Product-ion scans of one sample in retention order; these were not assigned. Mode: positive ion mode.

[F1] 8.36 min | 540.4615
101.0600,524  113.0599,474  129.0546,224  133.1012,663  147.1166,271  151.1116,200  157.1010,189  175.1115,916  193.1221,999  211.1326,464

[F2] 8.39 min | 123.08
123.0440,21  123.0548,18  123.0794,999  123.0918,807  123.1170,86

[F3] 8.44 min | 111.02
102.9564,999

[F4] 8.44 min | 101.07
101.0349,450  101.0713,999  101.1077,315

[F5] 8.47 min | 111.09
110.0713,33  111.0444,16  111.0556,16  111.0674,29  111.0919,999

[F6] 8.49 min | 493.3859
269.1354,228  381.2605,999  493.3856,995

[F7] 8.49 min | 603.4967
109.1013,18  227.2004,116  291.1573,17  319.1871,448  321.2396,295  321.2736,15  382.1310,14  426.8716,14  557.5083,19  603.4985,999

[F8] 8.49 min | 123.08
123.0794,999  123.0917,574  123.1164,47

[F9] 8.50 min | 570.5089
109.1015,363  123.1169,293  127.1118,253  135.1167,147  137.1325,99  153.1272,133  169.1221,937  209.1527,68  261.2198,91  279.2314,999

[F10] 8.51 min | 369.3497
109.1014,504  121.1013,261  123.1169,225  135.1167,504  147.1167,904  149.1324,303  161.1323,820  175.1478,320  215.1793,285  369.3507,999

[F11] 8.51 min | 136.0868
109.0107,21  109.0762,314  119.0606,59  121.0637,15  136.0867,999

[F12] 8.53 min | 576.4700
227.2002,999  319.2237,166  320.2272,184  576.4672,459

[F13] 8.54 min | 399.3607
109.0650,699  109.1014,375  135.1169,208  149.1327,286  163.1115,224  163.1479,320  177.1276,416  303.3029,334  381.3512,468  399.3615,999

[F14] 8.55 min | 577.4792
227.2002,673  228.2037,483  321.2395,299  577.4800,999

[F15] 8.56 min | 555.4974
109.1014,749  111.1170,711  123.1168,444  133.1012,523  147.1165,563  155.1428,645  161.1323,484  175.1480,370  245.2259,999  263.2363,578

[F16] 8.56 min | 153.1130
107.0856,40  109.0761,41  109.1015,37  110.0716,288  111.0798,123  111.0919,278  112.0872,999  135.1168,38  136.0868,299  153.1134,966

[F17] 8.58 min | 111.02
110.0715,40  111.0442,11  111.0554,11  111.0677,23  111.0919,999

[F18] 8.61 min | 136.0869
109.0109,20  109.0762,237  119.0605,47  121.0642,10  136.0868,999

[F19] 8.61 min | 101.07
101.0349,643  101.0713,999  101.1076,563  101.5323,15

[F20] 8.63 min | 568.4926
101.0600,544  113.0600,510  133.1011,738  147.1167,301  151.1113,222  157.1011,199  165.1272,170  175.1115,999  193.1220,935  211.1325,540

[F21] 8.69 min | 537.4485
111.0442,20  281.2943,112  282.2785,441  299.0612,15  299.3054,54  537.4479,999

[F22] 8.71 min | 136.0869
107.0610,14  109.0107,16  109.0762,272  119.0607,49  121.0880,9  129.9379,10  136.0868,999

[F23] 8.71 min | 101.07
101.0348,691  101.0713,999  101.0792,181  101.1076,593

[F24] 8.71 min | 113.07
113.0234,25  113.0598,143  113.0712,501  113.0836,115  113.0903,753  113.1074,999

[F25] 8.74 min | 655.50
133.0859,121  283.2626,999  284.2655,86  449.3047,243

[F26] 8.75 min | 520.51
252.2681,115  264.2681,999  282.2786,135

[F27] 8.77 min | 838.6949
133.0858,34  255.2312,67  269.2470,128  283.2625,999

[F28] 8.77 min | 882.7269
133.0862,37  255.2316,41  269.2473,130  283.2626,999

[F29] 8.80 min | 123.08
116.8931,22  123.0794,999

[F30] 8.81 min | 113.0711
113.0599,163  113.0713,489  113.0837,123  113.0905,758  113.1075,999

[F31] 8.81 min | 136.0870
107.0609,17  108.0557,13  109.0762,297  119.0603,62  136.0868,999

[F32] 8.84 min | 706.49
255.2311,67  269.2473,150  283.2626,745  383.1395,34  439.2033,181  495.2650,999  551.3279,452  607.3917,103

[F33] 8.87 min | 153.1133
110.0715,132  111.0800,69  111.0918,209  112.0871,999  136.0868,305  153.1133,603

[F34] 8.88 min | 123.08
117.0758,31  123.0794,999

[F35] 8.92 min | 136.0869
107.0607,26  108.0548,11  109.0108,12  109.0762,270  119.0605,51  136.0868,999

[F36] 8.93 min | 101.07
101.0349,658  101.0713,999  101.0792,152  101.1077,453

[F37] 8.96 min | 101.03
101.0348,698  101.0713,999  101.0792,154  101.1076,516

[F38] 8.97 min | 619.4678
209.0782,219  211.0938,966  269.2457,60  270.2498,33  283.2625,441  284.2660,420  619.4681,999

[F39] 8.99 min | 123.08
123.0666,139  123.0793,999  123.0917,444  123.1171,57

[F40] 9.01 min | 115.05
111.1468,56  115.0504,999

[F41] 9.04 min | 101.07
101.0348,658  101.0713,999  101.0792,136  101.1077,449

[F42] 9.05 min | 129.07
101.0713,43  111.0805,59  111.0919,94  112.0952,999

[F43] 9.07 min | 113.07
113.0599,91  113.0713,521  113.0835,155  113.0902,664  113.1074,999

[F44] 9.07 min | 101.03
101.0349,626  101.0713,999  101.1077,377

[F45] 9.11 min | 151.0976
105.0701,25  107.0858,100  109.0763,73  109.1013,26  110.0715,496  111.0793,698  124.0869,143  133.1010,28  134.0711,104  151.0976,999

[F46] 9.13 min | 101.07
101.0349,629  101.0713,999  101.0791,125  101.1077,408

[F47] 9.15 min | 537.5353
281.2947,217  282.2787,999  299.3052,125

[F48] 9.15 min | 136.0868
107.0606,16  108.0561,12  109.0108,15  109.0762,274  119.0606,67  121.0638,16  121.0881,10  136.0868,999

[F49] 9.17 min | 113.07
113.0596,105  113.0712,426  113.0836,120  113.0903,787  113.1074,999

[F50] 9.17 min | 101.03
101.0349,594  101.0713,999  101.1077,396

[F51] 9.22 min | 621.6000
211.0937,586  254.2504,33  281.2939,356  282.2786,999  299.3055,331

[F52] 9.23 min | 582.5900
281.2943,348  282.2786,999  283.2824,35  299.3051,348

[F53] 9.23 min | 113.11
113.0597,121  113.0713,492  113.0837,117  113.0904,723  113.1074,999

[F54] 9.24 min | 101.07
101.0349,595  101.0713,999  101.0791,140  101.1076,397

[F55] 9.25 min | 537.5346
281.2946,227  282.2787,999  299.3051,135

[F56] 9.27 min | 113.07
113.0596,105  113.0713,495  113.0836,99  113.0903,776  113.1075,999

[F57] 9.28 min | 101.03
101.0349,672  101.0713,999  101.0792,146  101.1076,430

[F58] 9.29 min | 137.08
109.0650,16  110.0716,198  120.0557,21  122.0850,12  137.0820,999

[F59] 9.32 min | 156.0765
110.0715,999  112.0869,37  113.1075,34  114.0666,183  139.0739,296  156.0796,75

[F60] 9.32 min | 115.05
115.0503,462  115.0754,137  115.0869,227  115.0949,999  115.1231,128

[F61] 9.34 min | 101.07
101.0348,605  101.0713,999  101.1076,454

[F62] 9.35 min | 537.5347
281.2946,220  282.2786,999  299.3051,123

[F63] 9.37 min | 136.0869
107.0605,12  108.0553,11  109.0112,10  109.0763,318  119.0605,60  121.0639,20  121.0885,10  122.0968,10  136.0867,999

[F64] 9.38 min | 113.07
113.0598,122  113.0713,489  113.0836,122  113.0903,709  113.1074,999

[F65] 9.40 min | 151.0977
105.0702,24  107.0858,93  109.0646,26  109.0762,82  109.1016,28  110.0715,450  111.0793,694  124.0870,136  134.0711,85  151.0976,999

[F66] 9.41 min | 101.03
101.0349,668  101.0713,999  101.1077,410

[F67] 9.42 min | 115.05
115.0504,999  115.0755,298  115.0870,321  115.0949,987  115.1231,130

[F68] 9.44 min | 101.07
101.0349,677  101.0712,999  101.0791,190  101.1076,322

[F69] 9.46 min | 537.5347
281.2947,225  282.2787,999  299.3052,140

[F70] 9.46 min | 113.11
111.0924,20  113.1074,999

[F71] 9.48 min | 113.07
113.0599,120  113.0712,455  113.0838,107  113.0904,713  113.1075,999

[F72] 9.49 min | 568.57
109.1016,34  266.2838,366  284.2941,999  532.5425,81  550.5554,802

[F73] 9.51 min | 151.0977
105.0701,26  107.0858,83  109.0647,24  109.0763,78  109.1015,23  110.0714,476  111.0793,719  124.0869,140  134.0712,113  151.0976,999

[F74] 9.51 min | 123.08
103.8435,22  105.8410,25  123.0793,999

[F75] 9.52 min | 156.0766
110.0715,999  114.0666,153  139.0740,222  156.0790,110

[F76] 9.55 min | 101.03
101.0349,653  101.0713,999  101.0792,162  101.1076,342

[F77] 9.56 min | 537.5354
281.2946,245  282.2787,999  299.3051,133

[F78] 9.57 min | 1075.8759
171.0135,212  197.0115,212  213.0062,280  214.9853,250  229.0011,999  247.0114,176  267.0888,173  281.1046,172  601.4852,474  769.6748,199

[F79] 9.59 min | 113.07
113.0599,114  113.0713,568  113.0836,120  113.0904,735  113.1074,999

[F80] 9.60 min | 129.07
101.0712,30  111.0808,61  111.0917,72  112.0952,999

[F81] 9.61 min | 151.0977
107.0605,23  107.0858,90  109.0763,71  109.1014,23  110.0715,474  111.0793,676  124.0870,132  133.1010,26  134.0711,99  151.0976,999

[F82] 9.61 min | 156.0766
110.0715,999  114.0663,165  139.0739,348  139.1231,51  156.0785,94

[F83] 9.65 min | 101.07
101.0349,664  101.0713,999  101.0792,154  101.1076,359

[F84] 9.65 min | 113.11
113.0599,127  113.0712,701  113.0837,118  113.0903,840  113.1075,999

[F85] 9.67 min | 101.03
101.0349,657  101.0713,999  101.0792,151  101.1077,392

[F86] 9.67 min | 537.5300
281.2946,237  282.2787,999  299.3054,139

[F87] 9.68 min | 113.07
113.0600,191  113.0713,706  113.0837,208  113.0906,835  113.1075,999

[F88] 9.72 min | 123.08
123.0794,999  123.0918,705  123.1169,129

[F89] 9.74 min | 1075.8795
171.0140,230  197.0116,193  213.0058,300  214.9859,263  229.0013,999  247.0118,251  281.1064,244  325.0761,152  601.4847,459  769.6722,229

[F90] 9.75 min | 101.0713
101.0349,725  101.0713,999  101.0792,155  101.1077,368

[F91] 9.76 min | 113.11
113.0602,139  113.0712,587  113.0903,872  113.1074,999

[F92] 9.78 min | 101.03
101.0348,539  101.0713,999  101.0792,143  101.1076,333

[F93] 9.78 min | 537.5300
281.2944,236  282.2784,999  299.3048,115

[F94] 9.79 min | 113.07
113.0233,29  113.0601,132  113.0713,669  113.0836,116  113.0903,892  113.1074,999

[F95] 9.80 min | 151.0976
107.0859,76  109.0763,88  109.1015,22  110.0715,437  111.0793,680  124.0869,154  133.1012,21  134.0712,107  151.0976,999

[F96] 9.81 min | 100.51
100.0396,44  100.0509,107  100.0760,999  100.1126,63

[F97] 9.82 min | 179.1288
110.0714,32  120.0556,40  136.0869,31  137.0820,999  138.1021,69  155.9743,34  161.0819,31  162.1021,68  179.1286,146

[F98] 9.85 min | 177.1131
110.0716,34  111.0919,37  120.0556,49  121.0764,31  136.0869,36  137.0820,999  138.1024,97  155.9746,43  162.1026,63

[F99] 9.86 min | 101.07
101.0349,652  101.0713,999  101.0792,164  101.1076,347

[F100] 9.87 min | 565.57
281.2945,248  282.2786,949  299.3043,116  309.3258,217  310.3097,999  327.3357,99

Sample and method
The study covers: Homo sapiens, Felis catus
Mass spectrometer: qExactive
Method: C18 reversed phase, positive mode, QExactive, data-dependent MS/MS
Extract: 70% methanol swab extract
Title: Fermentation Festival Samples GNPS
Tags: Fermentation
MassIVE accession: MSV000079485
